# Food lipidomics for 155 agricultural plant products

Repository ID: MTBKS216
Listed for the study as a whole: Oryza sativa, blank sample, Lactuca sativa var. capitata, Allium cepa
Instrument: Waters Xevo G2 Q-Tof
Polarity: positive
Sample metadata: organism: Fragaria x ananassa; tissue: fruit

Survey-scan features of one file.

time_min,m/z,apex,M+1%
10.49,1000.931,2.5e2,-
10.50,1017.914,3.0e2,-
10.50,948.894,7.0e2,-
10.50,1004.919,2.5e2,-
10.51,948.875,6.5e2,-
10.51,1003.941,3.0e2,-
10.51,758.546,2.4e2,-
10.51,129.104,4.0e2,-
10.51,338.339,2.5e2,-
10.52,1027.932,7.1e2,-
10.52,1014.922,5.4e2,-
10.52,989.912,4.2e2,-
10.52,137.106,3.6e2,-
10.52,114.093,3.0e2,-
10.52,427.373,6.0e2,-
10.52,990.939,5.6e2,-
10.52,183.149,4.8e2,-
10.52,949.881,5.2e2,-
10.52,1065.760,3.8e2,-
10.53,279.161,5.0e2,-
10.53,171.151,4.2e2,-
10.53,1019.950,3.4e2,-
10.53,114.090,3.1e2,-
10.53,948.914,4.6e2,-
10.53,922.878,2.9e2,-
10.53,156.138,2.8e2,-
10.54,1015.962,6.5e2,-
10.54,990.901,3.9e2,-
10.54,338.348,2.5e2,-
10.54,155.116,4.0e2,-
10.55,1017.932,4.0e2,-
10.55,975.926,3.9e2,-
10.55,893.741,4.4e2,-
10.55,156.141,3.1e2,-
10.56,338.342,4.1e2,-
10.56,1029.963,2.9e2,-
10.56,975.906,8.1e2,-
10.56,118.085,2.4e2,-
10.57,976.902,8.1e2,-
10.57,139.123,3.9e2,-
